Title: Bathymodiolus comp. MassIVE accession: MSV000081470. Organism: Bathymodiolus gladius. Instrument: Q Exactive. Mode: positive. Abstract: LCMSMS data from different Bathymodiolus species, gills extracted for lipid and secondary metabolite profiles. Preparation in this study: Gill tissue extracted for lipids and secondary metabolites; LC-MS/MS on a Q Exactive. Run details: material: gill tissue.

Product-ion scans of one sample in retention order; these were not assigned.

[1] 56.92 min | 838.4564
476.3136,999
86.0969,435
291.9919,198
417.2393,185
248.0027,155
477.3155,107
479.1536,72
540.2448,64
163.0154,60
184.0733,59
310.0014,58
538.2316,56
500.2115,44
104.1074,41
733.3826,37
125.0000,36
547.4706,35
181.0262,33
584.2360,32
792.4511,31

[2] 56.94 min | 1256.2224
639.7517,999
613.7733,968
657.7621,517
519.8514,448
521.8498,379
611.7729,311
637.7539,292
638.7532,223
517.8540,212
612.7750,200
572.6724,159
655.7661,132
656.7640,127
640.7536,108
598.6867,105
520.8536,90
518.8548,82
614.7725,81
442.7673,79
184.0735,71
570.6747,70
104.1075,61

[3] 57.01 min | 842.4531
476.3130,999
86.0969,456
477.3165,294
295.9881,212
417.2389,209
251.9973,94
313.9986,74
163.0155,72
184.0733,70
293.9898,59
90.9768,58
478.3178,56
418.2428,53
542.2231,31
104.1071,30

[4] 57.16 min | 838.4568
476.3135,999
86.0969,406
291.9922,201
417.2410,188
248.0024,136
477.3167,109
184.0729,73
310.0022,54
163.0152,54
479.1537,46
124.9999,42
792.4486,41
538.2261,40
415.2238,39
104.1073,36
540.2416,34
547.4705,34
418.2433,31
500.2125,30

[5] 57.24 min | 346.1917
284.2583,999
346.1918,365
285.2618,264
266.2475,107
255.1564,84
274.8710,72
287.1465,72
273.1668,62
338.8004,57
270.8762,53
81.0705,51
212.8715,51
95.0859,49
229.1041,48
272.8734,47
210.8732,47
83.0861,46
66.9869,44
69.0704,42
343.1627,39
57.0707,37
97.1016,37

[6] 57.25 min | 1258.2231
615.7709,999
641.7492,950
659.7608,490
613.7710,469
521.8490,422
519.8524,367
639.7523,340
640.7505,327
614.7733,310
523.8473,240
658.7644,174
657.7618,159
574.6718,148
522.8494,130
520.8528,106
600.6890,94
517.8541,93
616.7733,79
642.7521,65
444.7666,65
104.1078,62
546.6761,56

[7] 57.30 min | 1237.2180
645.7454,999
619.7692,870
617.7686,747
643.7488,671
523.8475,606
644.7498,594
663.7579,530
618.7700,524
525.8474,326
661.7575,271
662.7596,265
522.8504,263
521.8470,258
524.8480,170
446.7646,160
576.6664,132
637.7521,130
611.7729,129
86.0967,125
527.8440,124
578.6685,118
616.7685,105

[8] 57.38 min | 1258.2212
615.7711,999
641.7499,992
659.7615,473
613.7723,438
521.8497,433
639.7527,385
519.8516,360
614.7750,345
640.7533,302
523.8471,281
657.7605,195
658.7635,161
574.6716,156
522.8516,135
444.7625,86
520.8521,86
600.6840,83
642.7567,80
442.7668,73
616.7712,72
660.7593,68
517.8537,66

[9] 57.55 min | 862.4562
500.3133,999
86.0970,804
476.3127,472
291.9920,418
498.2998,303
181.0258,244
248.0023,229
503.1544,225
125.0003,151
310.0032,130
90.9772,125
501.3167,119
562.2260,113
478.3309,105
163.0160,105
341.1443,59
184.0734,58
104.1072,50
417.2379,50
235.0362,46
477.3232,43
146.9813,39

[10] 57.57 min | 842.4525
476.3137,999
86.0969,532
477.3167,360
417.2398,226
295.9881,164
478.3197,85
163.0159,83
251.9980,79
313.9996,79
542.2269,62
293.9880,52
184.0738,40
415.2253,38
81.0705,36
104.1076,36
146.9812,35
125.0002,35
483.1509,32
418.2443,30

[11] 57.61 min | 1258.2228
641.7500,999
615.7715,993
521.8497,458
659.7604,441
613.7717,408
519.8512,399
639.7522,349
614.7755,324
640.7530,311
523.8467,241
657.7623,163
658.7631,162
574.6722,146
522.8493,145
642.7534,128
520.8537,119
600.6872,90
616.7783,84
517.8562,83
501.8417,70
442.7685,67
444.7663,65

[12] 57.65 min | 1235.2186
617.7685,999
643.7483,982
661.7583,470
615.7704,460
521.8493,451
523.8474,396
616.7723,368
641.7498,358
642.7505,311
660.7612,206
576.6694,184
659.7610,151
519.8500,141
522.8510,140
525.8456,131
644.7532,120
524.8487,103
618.7805,89
574.6739,84
602.6867,82
444.7651,81
520.8544,69

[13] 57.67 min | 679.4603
679.4601,999
59.0499,42
90.9769,18
89.0600,18
184.0732,14
259.9674,13
350.9904,11
448.4892,11
487.9717,11
199.0414,11
166.1685,11
521.0170,11
84.9910,10
168.1927,10
258.8907,10
218.9413,10

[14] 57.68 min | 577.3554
577.3515,999
90.9771,85
497.2859,51
505.3326,34
487.3254,27
55.0551,21
272.8741,20
355.0687,19
302.8689,19
451.2820,18
365.1139,18
91.0576,17
336.6898,16
87.0917,15

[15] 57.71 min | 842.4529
476.3140,999
86.0968,503
477.3162,374
417.2380,167
295.9877,154
251.9982,111
478.3205,104
163.0156,69
184.0733,64
90.9769,61
483.1485,58
104.1073,38
542.2281,36
293.9891,33
544.2374,32

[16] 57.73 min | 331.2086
331.2088,999
269.2667,803
302.8667,257
258.8771,216
98.9846,153
268.2633,123
270.2700,121
284.8560,62
240.8666,40
259.8769,25

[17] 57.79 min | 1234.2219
641.7495,999
615.7711,905
659.7606,476
519.8518,371
639.7520,367
613.7719,361
521.8494,333
640.7537,309
614.7747,296
523.8472,234
574.6716,147
657.7618,145
658.7646,144
642.7495,124
522.8505,119
600.6901,91
616.7774,90
520.8533,86
444.7677,72
572.6763,71
660.7601,64
631.7625,52

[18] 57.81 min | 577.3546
577.3527,999
497.2765,68
90.9768,59
505.3307,55
91.0576,29
239.0934,20
272.8735,18
86.0965,18
487.3172,18
229.1734,17
241.7446,15
345.1807,14
158.9646,14
182.0296,13
325.8243,13

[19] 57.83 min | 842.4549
476.3135,999
86.0969,531
477.3165,270
417.2412,196
295.9869,150
251.9998,101
418.2431,95
104.1073,42
312.0001,41
313.9992,41
184.0739,39
542.2239,36
478.3213,36
125.0001,33
71.0735,33
483.1515,31

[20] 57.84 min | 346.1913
284.2583,999
346.1915,322
285.2615,255
266.2474,117
255.1572,77
274.8703,57
338.8005,57
273.1668,55
81.0705,55
212.8716,55
287.1455,49
270.8766,48
343.1602,44
210.8726,40
95.0858,38
83.0859,36
69.0705,33
90.9771,31
109.1013,30

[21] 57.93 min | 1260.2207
617.7691,999
643.7481,893
615.7711,492
521.8484,476
661.7591,458
641.7493,435
616.7723,428
523.8481,376
642.7516,353
659.7603,293
660.7585,216
519.8518,206
525.8481,163
522.8510,125
576.6722,121
520.8530,119
602.6845,112
574.6707,98
444.7659,97
618.7710,87
644.7442,86
524.8506,80

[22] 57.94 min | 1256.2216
639.7517,999
613.7732,958
657.7626,502
519.8514,358
611.7737,311
521.8500,304
637.7552,255
517.8538,235
638.7543,226
612.7773,205
655.7632,150
572.6724,113
520.8525,102
640.7533,101
598.6908,93
442.7652,87
614.7764,84
518.8550,83
656.7666,81
658.7648,61
444.7644,53
104.1073,53

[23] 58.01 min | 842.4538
476.3139,999
86.0970,553
477.3174,392
417.2405,236
295.9877,215
251.9983,131
184.0737,119
478.3213,96
293.9913,86
90.9772,56
294.9908,47
415.2227,43
146.9819,39
95.0859,39
250.0003,37
181.0267,36
125.0004,35
163.0159,35
418.2454,35
313.9957,33
445.1350,31
81.0706,31

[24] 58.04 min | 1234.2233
641.7500,999
615.7712,914
659.7607,526
521.8495,380
613.7725,371
519.8522,368
639.7517,336
640.7531,327
614.7748,324
523.8473,223
658.7648,183
657.7637,182
574.6717,136
522.8514,113
642.7490,113
520.8529,109
616.7771,98
442.7669,71
572.6749,69
444.7646,60
600.6837,59
446.7649,57

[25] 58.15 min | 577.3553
577.3526,999
90.9766,76
497.2831,47
272.8716,40
285.0035,25
535.2146,25
487.3228,24
59.0498,24
505.3332,24
248.0043,18
96.8812,18
172.0633,17

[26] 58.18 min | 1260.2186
617.7698,999
643.7476,976
615.7703,560
641.7489,504
642.7506,486
661.7585,455
521.8505,444
523.8478,395
616.7715,340
659.7560,223
576.6720,176
519.8540,162
660.7587,127
525.8473,126
522.8503,112
644.7451,104
520.8517,56
618.7681,52
444.7649,52
602.6863,51
524.8462,47
614.7751,46

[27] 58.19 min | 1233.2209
641.7495,999
615.7708,907
659.7608,491
521.8497,405
613.7714,398
639.7512,347
519.8518,346
640.7538,307
614.7726,300
523.8470,228
657.7626,185
658.7636,154
574.6713,136
522.8506,105
642.7509,102
616.7780,87
520.8531,86
600.6864,71
444.7624,67
442.7674,63
572.6725,60
517.8532,60

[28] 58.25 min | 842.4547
476.3134,999
86.0969,638
477.3185,314
295.9885,150
417.2397,150
163.0160,97
184.0730,60
251.9986,60
313.9990,53
418.2422,45
321.1423,43
293.9890,43
90.9773,42
124.9999,38
483.1484,38
95.0860,36
181.0263,35
104.1077,35
294.9909,35

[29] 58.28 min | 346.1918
284.2581,999
346.1921,369
285.2615,239
266.2475,91
287.1457,74
255.1565,72
212.8714,61
270.8772,55
274.8709,54
272.8721,49
95.0858,48
81.0703,45
273.1667,44
343.1620,43
69.0704,41
338.8012,38
57.0705,38
97.1015,37
210.8730,34
208.8768,30

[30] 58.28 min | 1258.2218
615.7710,999
641.7498,973
659.7603,495
521.8499,456
613.7726,453
639.7519,451
519.8510,440
640.7507,349
614.7747,307
657.7650,229
523.8471,201
574.6708,161
522.8511,135
658.7643,128
600.6873,118
520.8514,114
642.7489,107
572.6722,92
616.7750,90
517.8531,84
442.7681,77
618.6920,71
